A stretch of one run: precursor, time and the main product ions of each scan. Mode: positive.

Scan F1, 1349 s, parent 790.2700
above 33% of base peak at m/z 262.2311	610.5853	628.6135.
8-33% at m/z 612.6243.
below 8% at m/z 237.0142	238.0484	239.0785	264.2606	598.5756.

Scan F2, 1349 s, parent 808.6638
above 33% of base peak at m/z 184.0730	625.5714.
8-33% at m/z 146.9821	185.0770	186.0770	262.2527	264.2688	749.5613	790.4649	808.6536.

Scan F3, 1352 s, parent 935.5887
above 33% of base peak at m/z 613.2678	635.4424.
8-33% at m/z 313.1195	369.1821	447.2863	557.2059	669.3304.
below 8% at m/z 181.0258	283.1091	579.3806.

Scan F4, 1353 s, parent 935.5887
above 33% of base peak at m/z 635.4534.
8-33% at m/z 613.2715	669.3591	879.5570.

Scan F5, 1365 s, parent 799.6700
above 33% of base peak at m/z 184.0735.
8-33% at m/z 781.6893.

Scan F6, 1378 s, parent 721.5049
above 33% of base peak at m/z 465.4401	661.2247	663.5266	685.4824	703.6001	704.5635.
8-33% at m/z 636.3301	679.1082	686.4587	702.7092.

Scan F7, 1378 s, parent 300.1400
above 33% of base peak at m/z 282.2343	283.1991.
8-33% at m/z 97.1048	110.9786	240.2057	240.8865.
below 8% at m/z 82.9062	90.0110	169.1097	188.1910.

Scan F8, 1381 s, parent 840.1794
above 33% of base peak at m/z 146.9815	481.6549	782.1285.
8-33% at m/z 162.1424	184.0729	634.5838	656.5628	657.5671	736.0867	775.5422.

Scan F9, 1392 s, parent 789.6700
above 33% of base peak at m/z 184.0273.
8-33% at m/z 185.0174	186.0052	771.6782.
below 8% at m/z 733.3604.

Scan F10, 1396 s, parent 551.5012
above 33% of base peak at m/z 551.5062.
8-33% at m/z 211.1341	239.1959	495.2395.
below 8% at m/z 123.1344	137.0922	151.1625	267.2577	478.4352	533.5165.

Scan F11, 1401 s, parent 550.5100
above 33% of base peak at m/z 107.0488	108.0521	149.0593	150.0621	270.2432	350.3057.
8-33% at m/z 142.1151	146.9583	167.0694	507.1526.

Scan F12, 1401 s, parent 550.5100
above 33% of base peak at m/z 476.3749	477.4118	533.2332.
below 8% at m/z 270.2827	350.3185	420.4474	421.3823	531.7927.

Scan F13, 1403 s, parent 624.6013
above 33% of base peak at m/z 251.2299	313.2953	483.7572	566.3098	568.3295	606.5422.
8-33% at m/z 239.2211	512.2853	566.9965	588.4731.

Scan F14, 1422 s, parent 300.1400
above 33% of base peak at m/z 282.3368	283.2250.
8-33% at m/z 167.0723	168.1075	228.1231	235.0940	241.2059	244.2099	254.1334	258.2163.

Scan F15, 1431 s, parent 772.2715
above 33% of base peak at m/z 149.0447	221.0842	225.0428	281.0509.
8-33% at m/z 147.0655	207.0322	239.0948	295.1027	299.0614	369.1214.

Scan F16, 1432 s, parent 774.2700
above 33% of base peak at m/z 149.0446	221.0840	225.0427	281.0508.
8-33% at m/z 147.0656	207.0323	222.0846	223.0809	239.0947	295.1021.

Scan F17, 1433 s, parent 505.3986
above 33% of base peak at m/z 252.9841	447.2937	487.4791	488.2444	496.8463.
8-33% at m/z 365.3131	407.3418	445.3571	482.4196	489.3862.

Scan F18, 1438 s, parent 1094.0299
above 33% of base peak at m/z 749.5775	1035.7894.
8-33% at m/z 651.5508	748.4908	1035.0573	1036.7642	1074.9514	1075.9265	1076.9769.
below 8% at m/z 931.7221.

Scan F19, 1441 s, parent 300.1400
above 33% of base peak at m/z 214.9533	240.1798	240.9958	245.0929	264.3115	282.2455	283.1808.
8-33% at m/z 162.1540	257.9826	259.0634.

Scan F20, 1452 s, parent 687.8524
above 33% of base peak at m/z 176.9858	416.1583	534.1606	568.9451	669.4378	670.4335.
8-33% at m/z 202.1373	250.0622	635.9614	660.7675.

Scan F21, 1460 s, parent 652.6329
above 33% of base peak at m/z 121.9184	185.0071	209.0347	233.2952	397.7085	474.3410	494.4559	567.0400	570.3775	622.6102.

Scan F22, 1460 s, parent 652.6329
above 33% of base peak at m/z 594.6602	634.6357	635.5383.
8-33% at m/z 297.2913	310.3339	367.3764	593.5425	596.3683	621.9819	644.1974.

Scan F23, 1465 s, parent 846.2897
above 33% of base peak at m/z 149.0447	221.0841	225.0427	281.0509.
8-33% at m/z 147.0655	207.0322	239.0947	295.1028	299.0615	355.0699.

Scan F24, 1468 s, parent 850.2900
above 33% of base peak at m/z 149.0446	221.0840	222.0848	223.0804	225.0427.
8-33% at m/z 147.0655	207.0322	227.0390	281.0504	283.0478.

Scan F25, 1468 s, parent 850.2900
above 33% of base peak at m/z 221.0559	222.0708	223.0132	295.0676	296.0453	297.0505	369.0608	370.0918	371.0750	833.2242.

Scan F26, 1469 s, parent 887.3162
above 33% of base peak at m/z 868.6132	869.6154.
8-33% at m/z 184.0727.
below 8% at m/z 492.3717	553.8658	657.9863	796.5751	797.5665	806.3433	852.5870.

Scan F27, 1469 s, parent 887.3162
above 33% of base peak at m/z 868.6890	869.6863.
8-33% at m/z 827.6965	828.9474.
below 8% at m/z 796.6791	826.7173	850.7632	851.7002	870.6063.

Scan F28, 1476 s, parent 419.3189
above 33% of base peak at m/z 163.1165	191.0892	192.0953	209.1219.
8-33% at m/z 162.1103.
below 8% at m/z 133.0838	134.0901	149.0232	190.0831	373.3142.

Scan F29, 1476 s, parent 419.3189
above 33% of base peak at m/z 209.1193.
8-33% at m/z 191.0930	192.1007	208.1772	373.2890	400.3228	401.3093.
below 8% at m/z 163.1284	275.0987	372.2892.

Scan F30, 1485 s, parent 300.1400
above 33% of base peak at m/z 168.1140	282.2849	283.1847.
8-33% at m/z 99.1108	109.1187	171.0905	215.0147	242.9636	250.8004	283.8933.

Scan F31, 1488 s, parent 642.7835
above 33% of base peak at m/z 267.2383.
8-33% at m/z 137.1218	249.2558	268.2410.
below 8% at m/z 151.1594	165.1757	179.2037	193.2061	323.3036	326.2797.

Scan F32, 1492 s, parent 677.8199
above 33% of base peak at m/z 341.2748	376.4445	642.7217	659.6360	660.7462	661.4980.
below 8% at m/z 342.3316	617.5459	618.8385	619.6429.

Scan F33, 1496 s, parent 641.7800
above 33% of base peak at m/z 267.2220.
8-33% at m/z 137.1604	249.2817	283.1155	583.1983	623.5524	624.3952.

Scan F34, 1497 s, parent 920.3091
above 33% of base peak at m/z 149.0447	221.0841	225.0428	281.0509.
8-33% at m/z 147.0655	207.0322	239.0948	295.1028	299.0615	355.0699.

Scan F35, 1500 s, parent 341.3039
above 33% of base peak at m/z 95.0583	97.0484	267.1912	285.2437.
8-33% at m/z 81.0951	83.0801	109.0893	111.1189	123.0532	137.1104.

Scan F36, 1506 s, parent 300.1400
above 33% of base peak at m/z 282.2947	283.1765.
8-33% at m/z 240.0415	245.1248	258.2356	283.7944.
below 8% at m/z 168.1999	189.1274	225.0773	272.1867.

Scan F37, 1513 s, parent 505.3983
above 33% of base peak at m/z 253.0091	487.3811	496.8652	505.4034.
8-33% at m/z 390.2974	445.1759	446.5406	447.6594	478.1287	488.3495.

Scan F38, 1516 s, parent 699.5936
above 33% of base peak at m/z 357.2797	429.3206	681.5717.
8-33% at m/z 375.2619.
below 8% at m/z 269.2410	385.3167.

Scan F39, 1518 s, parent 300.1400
above 33% of base peak at m/z 282.2181	283.3480	300.1431.
8-33% at m/z 240.0045	245.1451	258.1826	265.0955	272.1187.
below 8% at m/z 163.0117	172.1453.

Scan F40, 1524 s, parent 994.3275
above 33% of base peak at m/z 149.0447	207.0323	221.0842	225.0428	281.0509.
8-33% at m/z 147.0655	239.0948	295.1028	299.0615	355.0699.

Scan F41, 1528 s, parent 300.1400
above 33% of base peak at m/z 164.0161	213.2238	219.8091	239.9393	242.0789	245.1747	256.1800	269.9508	283.2153.
8-33% at m/z 228.2763.

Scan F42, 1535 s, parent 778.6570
above 33% of base peak at m/z 743.5829	761.6006.
8-33% at m/z 742.7722	760.7308.
below 8% at m/z 646.4387	662.9676	731.5908	762.7107.

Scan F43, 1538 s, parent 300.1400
above 33% of base peak at m/z 245.0558	282.2562.
8-33% at m/z 142.1135	166.1273	169.2157	209.0851	240.1794	242.0156	255.8238	283.2179.

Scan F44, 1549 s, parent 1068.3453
above 33% of base peak at m/z 220.9801	280.9925	295.0405	369.0341.
8-33% at m/z 443.0764	1008.5545	1009.7644	1050.0632	1051.0863.
below 8% at m/z 298.9504.

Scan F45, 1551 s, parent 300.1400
above 33% of base peak at m/z 282.1366	283.2755.
8-33% at m/z 146.9657	171.1673	215.0102	239.9362	256.0628	257.2014	259.0958.
below 8% at m/z 268.1981.

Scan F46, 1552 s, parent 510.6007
above 33% of base peak at m/z 163.1166	164.1228	191.0895	192.0955	193.1015	210.1284.
8-33% at m/z 162.1104.
below 8% at m/z 133.0839	134.0902	211.1332.

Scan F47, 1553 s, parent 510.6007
above 33% of base peak at m/z 192.0775	210.0905	492.5783.
8-33% at m/z 163.1290	191.0766	193.0783.
below 8% at m/z 164.1079	209.1407	211.0905	490.7365.

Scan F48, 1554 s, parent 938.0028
above 33% of base peak at m/z 164.1223	192.0956	193.1005	211.1347	369.3514.
8-33% at m/z 100.9498	225.8944	524.8266	576.0438	779.9230.

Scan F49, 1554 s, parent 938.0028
above 33% of base peak at m/z 511.6047.
8-33% at m/z 510.6054	878.6654	879.8289	919.8461.
below 8% at m/z 859.7154	877.7680	901.7648	919.1552	920.6866.

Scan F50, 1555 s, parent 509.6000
above 33% of base peak at m/z 163.1166	191.0894	192.0956	209.1221	210.1284.
8-33% at m/z 162.1104	164.1228	190.0831	193.1016.
below 8% at m/z 133.0838.

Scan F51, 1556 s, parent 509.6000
above 33% of base peak at m/z 191.1086	192.0924	209.0819	210.1067	490.6545	491.5802.
8-33% at m/z 162.1301	163.1144	193.0635.
below 8% at m/z 190.0911.

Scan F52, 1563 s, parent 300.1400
above 33% of base peak at m/z 241.1343	242.1676	245.1986	256.1464	282.2233	283.2025.
8-33% at m/z 113.0250	232.0139	237.0207	289.9482.

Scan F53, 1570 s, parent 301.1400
above 33% of base peak at m/z 301.1450.
below 8% at m/z 301.0606	301.0742	301.1864	301.2003	301.2492.

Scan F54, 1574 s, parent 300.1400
above 33% of base peak at m/z 171.0292	226.1453	242.0920	245.1066	246.2175.
8-33% at m/z 144.1800	161.1348	217.1175	255.1834	264.2554.

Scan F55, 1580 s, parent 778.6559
above 33% of base peak at m/z 184.0731.
8-33% at m/z 171.1196	507.4372.
below 8% at m/z 90.0874	153.9657	383.2673	384.0663	522.5208	649.7879	732.6989.

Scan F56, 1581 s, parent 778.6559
above 33% of base peak at m/z 743.6397	761.6716.
8-33% at m/z 507.4456	760.7720.
below 8% at m/z 521.5056	533.4500	535.4811	731.6777	742.4493	763.8801.

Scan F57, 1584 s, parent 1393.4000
above 33% of base peak at m/z 1375.0323	1376.0619.
8-33% at m/z 871.3326	1059.0549	1068.6580	1250.9392	1318.2936	1328.3167	1333.1963	1335.3682.

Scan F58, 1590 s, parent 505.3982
above 33% of base peak at m/z 252.9392	487.4119	488.3323	496.7828	505.4025.
8-33% at m/z 446.1505	447.3036	469.2221	486.5827	497.3896.

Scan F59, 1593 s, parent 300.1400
above 33% of base peak at m/z 282.2634	300.1396.
8-33% at m/z 236.1620	240.1476	283.2222.
below 8% at m/z 199.2013	214.8493	241.0872	243.1857	245.2691.

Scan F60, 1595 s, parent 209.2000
above 33% of base peak at m/z 149.0964	166.9977	191.0052.
below 8% at m/z 100.1213	163.2038	181.1181.

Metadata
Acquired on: LTQ Velos ETD
Sample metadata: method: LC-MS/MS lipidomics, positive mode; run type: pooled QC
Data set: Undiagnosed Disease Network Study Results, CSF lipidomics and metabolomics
